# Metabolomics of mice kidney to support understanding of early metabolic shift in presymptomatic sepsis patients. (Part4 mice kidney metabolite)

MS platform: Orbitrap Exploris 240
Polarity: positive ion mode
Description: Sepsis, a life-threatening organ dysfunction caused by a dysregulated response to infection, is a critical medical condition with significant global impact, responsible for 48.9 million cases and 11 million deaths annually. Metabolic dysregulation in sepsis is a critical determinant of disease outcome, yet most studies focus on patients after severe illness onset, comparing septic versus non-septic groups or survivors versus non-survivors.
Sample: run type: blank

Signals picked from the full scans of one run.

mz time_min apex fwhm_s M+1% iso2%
446.853 0.14 5.6e4 11 - -
401.866 0.14 4.7e4 8 - -
114.066 0.15 1.1e5 4 - -
476.817 0.15 5.0e4 7 - -
173.029 0.16 2.6e5 23 - -
415.846 0.16 5.8e4 11 - -
417.840 0.18 1.5e5 22 - -
157.018 0.18 8.6e4 29 - -
403.860 0.18 7.8e4 16 19 -
158.017 0.18 7.3e4 31 - -
430.823 0.18 6.9e4 33 - -
271.909 0.18 3.2e4 35 - -
172.033 0.19 3.2e4 19 - -
431.819 0.21 4.3e5 35 20 17
485.811 0.22 7.5e4 51 - -
470.812 0.22 5.9e4 52 - -
467.802 0.22 5.6e4 53 - -
488.822 0.22 4.0e4 50 - -
422.804 0.22 3.5e4 51 - -
131.950 0.22 3.2e4 28 - -
160.013 0.24 5.5e4 32 - -
133.959 0.24 3.8e4 11 - -
499.828 0.24 3.4e4 18 - -
79.956 0.25 5.2e5 14 - -
263.889 0.25 3.5e5 50 6 16
96.982 0.25 2.5e5 17 - -
400.801 0.25 2.2e5 47 - -
88.968 0.25 1.7e5 11 - -
282.883 0.25 1.6e5 50 - -
115.963 0.25 1.4e5 262 - -
281.899 0.25 1.2e5 48 - -
98.980 0.25 1.2e5 18 - -
130.963 0.25 1.0e5 9 - -
103.979 0.25 9.7e4 16 - -
173.961 0.25 7.7e4 27 - -
159.982 0.25 7.3e4 8 - -
246.862 0.25 6.9e4 48 - -
464.722 0.25 6.5e4 10 - -
144.983 0.25 5.0e4 9 - -
148.973 0.25 4.8e4 8 - -
192.972 0.25 4.1e4 12 - -
116.962 0.25 4.0e4 71 - -
136.989 0.25 3.9e4 15 - -
399.804 0.25 3.9e4 49 - -
264.873 0.26 3.8e5 50 6 8
191.972 0.26 3.8e5 50 - -
104.963 0.26 3.1e5 17 - -
81.954 0.26 2.1e5 16 - -
258.901 0.26 9.0e4 35 - -
131.961 0.26 8.0e4 13 - -
281.912 0.26 6.2e4 16 - -
145.967 0.26 5.9e4 9 - -
278.889 0.26 5.6e4 10 - -
145.953 0.26 5.3e4 20 - -
262.878 0.26 4.8e4 49 - -
118.959 0.26 4.8e4 71 - -
261.894 0.26 4.5e4 16 - -
100.932 0.26 3.8e4 16 - -
190.988 0.26 3.5e4 11 - -
177.993 0.26 3.3e4 11 - -
135.969 0.27 4.4e5 72 - -
97.966 0.27 1.1e5 24 - -
137.970 0.27 8.9e4 62 - -
122.974 0.27 6.2e4 13 - -
99.964 0.27 5.7e4 16 - -
139.965 0.27 3.6e4 71 - -
149.985 0.27 3.4e4 14 - -
161.010 0.28 6.4e4 29 - -
295.892 0.28 5.0e4 51 - -
418.811 0.30 1.2e5 46 20 -
429.824 0.30 1.1e5 33 - -
660.308 0.30 3.4e4 26 - -
398.805 0.31 4.9e4 47 - -
401.802 0.31 4.0e4 38 - -
480.836 0.43 1.0e5 51 - -
158.029 0.47 6.7e4 19 - -
257.917 0.47 3.7e4 40 - -
461.830 0.49 4.2e4 49 - -
462.825 0.56 2.6e5 51 19 -
482.836 0.62 5.1e4 52 - -
114.066 0.64 1.0e5 35 - -
460.830 0.64 7.1e4 51 - -
172.992 0.66 1.8e5 52 - -
484.828 0.66 1.0e5 52 - -
505.831 0.66 4.9e4 43 - -
464.826 0.67 4.1e4 51 - -
118.966 0.68 1.4e5 53 - -
381.800 0.69 4.1e4 50 - -
90.971 0.72 1.1e5 50 - -
154.982 0.77 4.4e4 53 - -
463.808 0.84 5.6e4 43 - -
363.790 0.89 5.3e4 50 - -
203.223 0.92 3.5e5 4 10 -
129.139 0.92 4.3e4 3 - -
336.803 0.93 3.9e4 49 - -
318.792 0.95 5.7e4 49 - -
160.181 0.97 3.7e4 6 - -
130.965 1.01 5.8e5 3 - -
248.901 1.01 5.6e5 4 4 6
148.976 1.01 5.1e5 4 - -
